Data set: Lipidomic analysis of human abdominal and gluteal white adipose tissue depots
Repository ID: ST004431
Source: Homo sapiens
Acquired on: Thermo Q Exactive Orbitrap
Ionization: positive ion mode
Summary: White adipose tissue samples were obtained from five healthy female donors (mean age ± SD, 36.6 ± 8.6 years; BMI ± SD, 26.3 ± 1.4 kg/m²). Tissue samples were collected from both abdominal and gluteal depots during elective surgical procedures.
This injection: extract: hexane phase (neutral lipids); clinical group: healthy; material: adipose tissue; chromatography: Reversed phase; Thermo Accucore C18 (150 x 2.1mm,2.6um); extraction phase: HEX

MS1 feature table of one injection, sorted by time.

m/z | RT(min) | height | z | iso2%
575.466 | 11.31 | 1.1e5 | - | -
277.217 | 11.31 | 6.8e4 | - | -
684.581 | 11.31 | 6.6e4 | - | -
430.377 | 11.31 | 6.3e4 | - | -
417.803 | 11.40 | 8.1e4 | - | -
483.342 | 11.44 | 1.2e5 | - | -
741.566 | 11.44 | 7.4e4 | - | -
932.794 | 11.44 | 6.4e4 | - | -
715.550 | 11.44 | 5.9e4 | - | -
909.241 | 11.49 | 2.4e5 | 1 | 47
686.557 | 11.49 | 2.1e5 | - | -
710.593 | 11.49 | 1.3e5 | 1 | -
736.610 | 11.49 | 1.3e5 | - | -
414.183 | 11.49 | 8.8e4 | - | -
322.186 | 11.49 | 5.7e4 | - | -
481.285 | 11.49 | 5.6e4 | - | -
429.844 | 11.49 | 5.6e4 | - | -
255.196 | 11.49 | 5.3e4 | - | -
658.542 | 11.53 | 6.2e5 | 1 | -
663.496 | 11.53 | 3.9e5 | - | -
908.240 | 11.53 | 2.5e5 | - | -
596.527 | 11.53 | 1.4e5 | - | -
601.482 | 11.53 | 1.4e5 | - | -
622.542 | 11.53 | 8.5e4 | - | -
504.361 | 11.53 | 6.8e4 | - | -
261.093 | 11.53 | 6.3e4 | - | -
363.311 | 11.53 | 4.9e4 | - | -
586.505 | 11.58 | 1.4e5 | - | -
591.461 | 11.58 | 1.0e5 | - | -
762.626 | 11.58 | 9.1e4 | - | -
767.583 | 11.58 | 6.9e4 | - | -
253.180 | 11.58 | 5.8e4 | - | -
554.417 | 11.58 | 5.1e4 | - | -
550.629 | 11.62 | 9.8e4 | - | -
372.066 | 11.62 | 6.4e4 | - | -
907.779 | 11.62 | 6.2e4 | - | -
628.500 | 11.67 | 7.7e4 | - | -
709.826 | 11.67 | 5.8e4 | - | -
522.854 | 11.67 | 5.7e4 | - | -
655.571 | 11.67 | 5.4e4 | - | -
558.402 | 11.67 | 5.4e4 | - | -
453.166 | 11.67 | 5.1e4 | - | -
426.842 | 11.71 | 8.7e4 | - | -
305.912 | 11.71 | 7.9e4 | - | -
460.364 | 11.71 | 5.8e4 | - | -
712.609 | 11.71 | 5.7e4 | - | -
906.848 | 11.71 | 5.2e4 | - | -
582.594 | 11.76 | 1.4e6 | 1 | 10
575.491 | 11.76 | 4.1e5 | 1 | -
568.578 | 11.76 | 1.8e5 | - | -
355.070 | 11.76 | 1.1e5 | - | -
328.248 | 11.76 | 8.3e4 | - | -
257.136 | 11.76 | 7.8e4 | - | -
330.337 | 11.80 | 9.2e4 | - | -
375.322 | 11.80 | 8.4e4 | - | -
359.205 | 11.80 | 8.3e4 | - | -
282.280 | 11.80 | 7.7e4 | - | -
443.833 | 11.80 | 6.9e4 | - | -
514.377 | 11.80 | 6.4e4 | - | -
862.788 | 11.80 | 6.4e4 | - | -
328.321 | 11.80 | 6.3e4 | - | -
429.123 | 11.80 | 6.0e4 | - | -
414.868 | 11.80 | 5.8e4 | - | -
719.856 | 11.80 | 5.8e4 | - | -
436.872 | 11.85 | 1.2e5 | - | -
483.378 | 11.85 | 7.4e4 | - | -
642.471 | 11.85 | 7.3e4 | - | -
788.642 | 11.85 | 6.8e4 | - | -
494.831 | 11.85 | 6.7e4 | - | -
268.199 | 11.85 | 6.3e4 | - | -
483.843 | 11.85 | 6.3e4 | - | -
497.425 | 11.85 | 5.1e4 | - | -
660.557 | 11.89 | 6.5e5 | 1 | -
665.513 | 11.89 | 4.1e5 | 1 | -
670.562 | 11.89 | 1.8e5 | 1 | -
337.235 | 11.89 | 7.4e4 | - | -
409.272 | 11.89 | 6.1e4 | - | -
675.517 | 11.94 | 1.4e5 | - | -
315.253 | 11.94 | 5.7e4 | - | -
631.471 | 11.98 | 8.1e5 | 1 | -
634.541 | 11.98 | 3.9e5 | 1 | -
639.497 | 11.98 | 3.1e5 | - | -
617.502 | 11.98 | 2.9e5 | - | -
676.529 | 11.98 | 1.7e5 | - | -
647.384 | 11.98 | 6.2e4 | - | -
710.474 | 12.02 | 6.5e5 | 1 | -
399.178 | 12.02 | 3.5e5 | 1 | -
623.369 | 12.02 | 3.2e5 | - | -
311.258 | 12.02 | 2.9e5 | - | -
285.243 | 12.02 | 1.4e5 | - | -
702.415 | 12.02 | 1.0e5 | - | -
252.997 | 12.02 | 8.5e4 | - | -
257.190 | 12.02 | 7.2e4 | - | -
457.273 | 12.02 | 7.2e4 | - | -
295.212 | 12.02 | 6.2e4 | - | -
605.455 | 12.07 | 7.4e5 | 1 | -
744.170 | 12.07 | 3.5e5 | - | -
745.171 | 12.07 | 2.7e5 | 1 | 34
633.489 | 12.07 | 2.7e5 | - | -
549.488 | 12.07 | 2.6e5 | - | -
657.468 | 12.07 | 2.3e5 | - | -
702.537 | 12.07 | 1.1e5 | - | -
696.650 | 12.07 | 8.4e4 | - | -
601.441 | 12.07 | 6.7e4 | - | -
563.466 | 12.11 | 9.9e5 | 1 | -
558.510 | 12.11 | 2.8e5 | - | -
696.577 | 12.11 | 1.1e5 | - | -
408.230 | 12.16 | 9.2e4 | - | -
682.364 | 12.16 | 7.5e4 | - | -
436.343 | 12.20 | 1.1e6 | - | -
657.487 | 12.20 | 1.1e6 | 1 | -
664.588 | 12.20 | 4.2e5 | - | -
601.523 | 12.20 | 3.8e5 | 1 | -
685.520 | 12.20 | 3.1e5 | - | -
619.531 | 12.20 | 1.6e5 | - | -
684.580 | 12.20 | 1.4e5 | - | -
700.575 | 12.20 | 1.3e5 | - | -
551.552 | 12.20 | 1.0e5 | - | -
728.606 | 12.20 | 9.9e4 | - | -
340.293 | 12.20 | 8.6e4 | - | -
860.596 | 12.20 | 8.3e4 | - | -
821.744 | 12.20 | 8.1e4 | - | -
894.806 | 12.20 | 6.6e4 | - | -
358.201 | 12.25 | 2.3e5 | - | -
689.533 | 12.25 | 1.2e5 | - | -
522.385 | 12.25 | 8.0e4 | - | -
631.470 | 12.29 | 9.5e5 | 1 | -
337.274 | 12.29 | 3.6e5 | - | -
575.504 | 12.29 | 3.5e5 | 1 | -
659.506 | 12.29 | 3.3e5 | - | -
564.500 | 12.29 | 2.5e5 | - | -
683.484 | 12.29 | 2.5e5 | - | -
569.455 | 12.29 | 1.5e5 | - | -
314.277 | 12.29 | 1.1e5 | - | -
263.237 | 12.29 | 7.6e4 | - | -
600.521 | 12.34 | 6.7e5 | - | -
626.537 | 12.34 | 5.6e5 | 1 | -
605.477 | 12.34 | 4.2e5 | 1 | -
574.541 | 12.34 | 1.8e5 | - | -
621.450 | 12.34 | 1.1e5 | - | -
385.210 | 12.34 | 1.1e5 | - | -
647.465 | 12.34 | 1.0e5 | - | -
623.453 | 12.34 | 6.4e4 | - | -
363.294 | 12.34 | 6.0e4 | - | -
934.809 | 12.38 | 3.1e5 | - | -
939.764 | 12.38 | 2.3e5 | - | -
671.487 | 12.38 | 2.1e5 | - | -
524.541 | 12.38 | 1.4e5 | - | -
651.336 | 12.38 | 6.2e4 | - | -
453.167 | 12.38 | 6.0e4 | - | -
719.855 | 12.38 | 5.7e4 | - | -
550.557 | 12.42 | 2.8e5 | - | -
569.434 | 12.42 | 1.2e5 | - | -
535.401 | 12.42 | 6.5e4 | - | -
261.093 | 12.42 | 6.0e4 | - | -
577.482 | 12.47 | 1.3e5 | - | -
908.792 | 12.47 | 1.3e5 | - | -
601.474 | 12.47 | 9.2e4 | - | -
417.346 | 12.47 | 9.1e4 | - | -
631.492 | 12.51 | 3.0e5 | 1 | -
662.573 | 12.51 | 2.2e5 | - | -
667.530 | 12.51 | 1.4e5 | - | -
551.552 | 12.56 | 1.8e5 | - | -
982.259 | 12.60 | 2.2e5 | 1 | 73
270.279 | 12.60 | 9.3e4 | - | -
253.180 | 12.60 | 8.4e4 | - | -
520.334 | 12.65 | 5.7e4 | - | -
502.411 | 12.65 | 5.6e4 | - | -
295.212 | 12.65 | 4.7e4 | - | -
764.641 | 12.69 | 5.4e5 | 1 | -
769.596 | 12.69 | 4.8e5 | 1 | -
597.486 | 12.69 | 4.5e5 | 1 | -
529.463 | 12.69 | 4.4e5 | 1 | -
624.557 | 12.69 | 3.0e5 | 1 | -
629.513 | 12.69 | 2.3e5 | - | -
785.569 | 12.69 | 1.1e5 | - | -
284.870 | 12.69 | 6.2e4 | - | -
255.196 | 12.69 | 5.2e4 | - | -
922.292 | 12.74 | 1.1e6 | 1 | 74
738.625 | 12.74 | 4.7e5 | 1 | -
652.552 | 12.74 | 4.3e5 | 1 | -
743.581 | 12.74 | 3.6e5 | 1 | -
678.568 | 12.74 | 3.4e5 | 1 | 25
683.523 | 12.74 | 2.7e5 | 1 | -
657.508 | 12.74 | 2.6e5 | - | -
598.542 | 12.74 | 2.4e5 | 1 | -
568.428 | 12.74 | 1.7e5 | - | -
759.553 | 12.74 | 8.0e4 | - | -
446.889 | 12.74 | 7.5e4 | - | -
699.497 | 12.74 | 7.4e4 | - | -
268.199 | 12.74 | 5.7e4 | - | -
603.497 | 12.78 | 3.5e5 | 1 | -
658.511 | 12.78 | 2.4e5 | - | -
609.594 | 12.78 | 1.3e5 | - | -
717.565 | 12.78 | 1.2e5 | - | -
631.576 | 12.78 | 1.2e5 | - | -
566.552 | 12.78 | 1.1e5 | - | -
644.562 | 12.82 | 2.4e5 | 1 | -
649.518 | 12.82 | 1.8e5 | - | -
479.262 | 12.82 | 8.6e4 | - | -
795.612 | 12.87 | 3.4e5 | 1 | -
712.609 | 12.87 | 1.8e5 | 1 | -
577.481 | 12.87 | 1.6e5 | - | -
464.895 | 12.87 | 9.5e4 | - | -
790.656 | 12.91 | 5.1e5 | 1 | -
714.588 | 12.91 | 2.7e5 | 1 | -
619.492 | 12.91 | 1.6e5 | - | -
640.554 | 12.91 | 9.6e4 | - | -
378.901 | 12.91 | 7.5e4 | - | -
514.877 | 12.91 | 6.9e4 | - | -
375.845 | 12.91 | 5.7e4 | - | -
419.352 | 12.96 | 9.7e5 | 1 | -
531.478 | 12.96 | 9.4e5 | 1 | -
562.520 | 12.96 | 5.2e5 | 1 | -
614.535 | 12.96 | 2.3e5 | - | -
704.583 | 12.96 | 2.3e5 | 1 | -
662.573 | 12.96 | 1.4e5 | - | -
535.473 | 12.96 | 1.0e5 | - | -
349.060 | 12.96 | 9.2e4 | - | -
480.841 | 12.96 | 8.0e4 | - | -
417.803 | 12.96 | 7.0e4 | - | -
460.364 | 12.96 | 5.8e4 | - | -
415.273 | 13.00 | 1.9e5 | - | -
372.136 | 13.00 | 1.1e5 | - | -
455.314 | 13.00 | 8.9e4 | - | -
644.495 | 13.00 | 8.3e4 | - | -
806.686 | 13.00 | 7.7e4 | - | -
943.737 | 13.00 | 7.6e4 | - | -
558.858 | 13.00 | 6.8e4 | - | -
259.916 | 13.00 | 6.8e4 | - | -
522.854 | 13.00 | 6.2e4 | - | -
300.896 | 13.04 | 2.1e5 | - | -
846.756 | 13.04 | 1.1e5 | - | -
385.154 | 13.04 | 9.5e4 | - | -
728.607 | 13.04 | 8.6e4 | - | -
412.854 | 13.04 | 8.3e4 | - | -
796.739 | 13.04 | 6.6e4 | - | -
894.806 | 13.04 | 6.5e4 | - | -
686.496 | 13.04 | 6.2e4 | - | -
453.862 | 13.04 | 5.9e4 | - | -
429.844 | 13.04 | 5.6e4 | - | -
369.888 | 13.09 | 1.7e5 | - | -
454.293 | 13.09 | 1.0e5 | - | -
391.108 | 13.09 | 8.6e4 | - | -
561.111 | 13.09 | 6.9e4 | - | -
456.141 | 13.09 | 6.7e4 | - | -
385.235 | 13.09 | 6.3e4 | - | -
553.370 | 13.09 | 5.9e4 | - | -
591.397 | 13.14 | 2.0e5 | - | -
530.516 | 13.14 | 1.4e5 | - | -
372.066 | 13.14 | 7.1e4 | - | -
453.398 | 13.14 | 5.8e4 | - | -
532.883 | 13.18 | 6.4e4 | - | -
563.822 | 13.18 | 5.7e4 | - | -
724.609 | 13.22 | 1.4e5 | 1 | -
495.835 | 13.22 | 7.1e4 | - | -
651.533 | 13.27 | 1.6e5 | - | -
442.302 | 13.27 | 1.2e5 | - | -
586.541 | 13.27 | 8.0e4 | - | -
701.411 | 13.27 | 7.5e4 | - | -
342.869 | 13.27 | 7.3e4 | - | -
818.189 | 13.32 | 1.8e5 | 1 | 67
1056.277 | 13.32 | 1.5e5 | - | -
742.621 | 13.32 | 1.2e5 | - | -
808.667 | 13.32 | 8.0e4 | - | -
711.514 | 13.36 | 4.4e5 | 1 | -
728.581 | 13.36 | 2.9e5 | - | -
698.593 | 13.36 | 2.3e5 | - | -
596.610 | 13.36 | 1.9e5 | - | -
703.547 | 13.36 | 1.9e5 | - | -
733.538 | 13.36 | 1.7e5 | - | -
703.510 | 13.36 | 1.6e5 | - | -
756.638 | 13.36 | 1.5e5 | - | -
687.535 | 13.40 | 6.8e5 | - | -
666.604 | 13.40 | 6.2e5 | 1 | -
603.534 | 13.40 | 6.2e5 | 1 | -
682.578 | 13.40 | 4.2e5 | - | -
729.585 | 13.40 | 2.8e5 | - | -
621.547 | 13.40 | 2.2e5 | - | -
416.374 | 13.40 | 1.4e5 | - | -
339.289 | 13.45 | 1.2e6 | 1 | -
1177.212 | 13.45 | 2.9e5 | 1 | 62
1176.212 | 13.45 | 2.3e5 | - | -
782.651 | 13.45 | 1.3e5 | - | -
824.699 | 13.45 | 1.1e5 | - | -
429.261 | 13.45 | 7.6e4 | - | -
553.391 | 13.45 | 7.1e4 | - | -
353.269 | 13.45 | 7.0e4 | - | -
661.520 | 13.49 | 1.3e6 | 1 | -
577.519 | 13.49 | 1.2e6 | 1 | -
685.498 | 13.49 | 9.8e5 | 1 | -
313.274 | 13.49 | 9.1e5 | 1 | -
656.562 | 13.49 | 6.5e5 | 1 | -
595.531 | 13.49 | 3.5e5 | - | -
1026.194 | 13.49 | 3.4e5 | 1 | 105
521.382 | 13.49 | 3.2e5 | 1 | -
702.490 | 13.49 | 2.6e5 | - | -
753.487 | 13.49 | 2.4e5 | - | -
675.471 | 13.49 | 2.1e5 | - | -
341.305 | 13.49 | 2.0e5 | - | -
529.462 | 13.49 | 1.7e5 | - | -
469.330 | 13.49 | 1.6e5 | - | -
649.481 | 13.49 | 1.5e5 | - | -
666.568 | 13.49 | 1.1e5 | - | -
753.644 | 13.49 | 1.1e5 | - | -
779.659 | 13.49 | 9.7e4 | - | -
266.173 | 13.49 | 9.3e4 | - | -
783.611 | 13.49 | 9.1e4 | - | -
798.682 | 13.49 | 8.9e4 | - | -
257.100 | 13.49 | 8.6e4 | - | -
277.217 | 13.49 | 7.7e4 | - | -
537.357 | 13.49 | 7.6e4 | - | -
476.308 | 13.49 | 7.6e4 | - | -
493.351 | 13.54 | 1.6e5 | - | -
803.639 | 13.54 | 8.8e4 | - | -
333.300 | 13.54 | 7.4e4 | - | -
1056.278 | 13.58 | 1.8e5 | - | -
261.111 | 13.58 | 8.7e4 | - | -
513.420 | 13.58 | 7.4e4 | - | -
591.497 | 13.62 | 1.4e6 | 1 | -
586.542 | 13.62 | 5.3e5 | - | -
1116.245 | 13.62 | 2.4e5 | 1 | 101
1057.279 | 13.62 | 1.9e5 | 1 | -
607.471 | 13.62 | 1.8e5 | - | -
659.479 | 13.62 | 1.6e5 | - | -
299.062 | 13.62 | 1.4e5 | - | -
352.246 | 13.62 | 1.3e5 | - | -
633.508 | 13.67 | 4.8e5 | 1 | -
551.504 | 13.67 | 8.5e4 | - | -
437.346 | 13.71 | 3.4e5 | - | -
579.583 | 13.71 | 1.3e5 | - | -
446.889 | 13.71 | 7.5e4 | - | -
301.293 | 13.71 | 7.2e4 | - | -
615.488 | 13.71 | 7.0e4 | - | -
628.552 | 13.76 | 1.2e6 | 1 | 9
997.311 | 13.76 | 8.3e5 | 1 | 52
996.311 | 13.76 | 7.9e5 | - | -
508.510 | 13.76 | 2.5e5 | - | -
936.824 | 13.76 | 1.6e5 | - | -
778.656 | 13.76 | 1.5e5 | - | -
407.284 | 13.76 | 1.4e5 | - | -
785.627 | 13.76 | 8.6e4 | - | -
288.254 | 13.76 | 7.4e4 | - | -
821.744 | 13.76 | 7.4e4 | - | -
401.218 | 13.76 | 6.9e4 | - | -
272.259 | 13.80 | 7.5e5 | - | -
708.614 | 13.80 | 5.7e5 | 1 | -
806.687 | 13.80 | 2.5e5 | 1 | -
343.296 | 13.80 | 2.5e5 | - | -
411.399 | 13.80 | 2.4e5 | - | -
626.573 | 13.80 | 2.4e5 | - | -
631.528 | 13.80 | 2.1e5 | - | -
752.640 | 13.80 | 2.1e5 | - | -
780.672 | 13.80 | 2.0e5 | 1 | -
637.306 | 13.80 | 1.5e5 | - | -
420.319 | 13.80 | 1.4e5 | - | -
655.336 | 13.80 | 1.3e5 | - | -
694.598 | 13.80 | 1.3e5 | - | -
433.332 | 13.80 | 1.1e5 | - | -
730.599 | 13.80 | 1.1e5 | - | -
464.374 | 13.80 | 1.1e5 | - | -
754.655 | 13.80 | 1.1e5 | - | -
750.625 | 13.80 | 9.0e4 | - | -
879.748 | 13.80 | 9.0e4 | - | -
265.180 | 13.80 | 8.3e4 | - | -
560.472 | 13.80 | 7.4e4 | - | -
439.873 | 13.80 | 6.4e4 | - | -
646.615 | 13.85 | 5.8e5 | 1 | -
704.583 | 13.85 | 2.1e5 | - | -
832.704 | 13.85 | 2.1e5 | 1 | -
726.625 | 13.85 | 1.7e5 | 1 | -
642.567 | 13.85 | 1.7e5 | - | -
476.330 | 13.85 | 1.2e5 | - | -
682.364 | 13.85 | 9.3e4 | - | -
315.253 | 13.85 | 7.7e4 | - | -
425.366 | 13.85 | 7.6e4 | - | -
622.651 | 13.85 | 7.0e4 | - | -
685.539 | 13.89 | 1.4e6 | 1 | -
668.598 | 13.89 | 3.4e5 | - | -
602.573 | 13.89 | 1.3e5 | - | -
392.265 | 13.89 | 1.2e5 | - | -
725.521 | 13.89 | 8.2e4 | - | -
450.359 | 13.89 | 7.7e4 | - | -
429.123 | 13.89 | 7.3e4 | - | -
495.835 | 13.89 | 7.1e4 | - | -
578.588 | 13.94 | 1.4e6 | 1 | -
792.672 | 13.94 | 1.3e6 | 1 | 21
797.628 | 13.94 | 1.1e6 | 1 | 15
600.571 | 13.94 | 4.4e5 | - | -
813.602 | 13.94 | 2.2e5 | 1 | -
422.327 | 13.94 | 1.5e5 | - | -
724.609 | 13.94 | 1.0e5 | - | -
1131.298 | 13.94 | 9.2e4 | 1 | -
877.738 | 13.94 | 7.3e4 | - | -
480.842 | 13.94 | 7.2e4 | - | -
454.866 | 13.94 | 7.0e4 | - | -
675.497 | 13.98 | 3.8e5 | 1 | -
683.603 | 13.98 | 1.8e5 | - | -
820.703 | 13.98 | 1.5e5 | 1 | -
269.227 | 13.98 | 1.1e5 | - | -
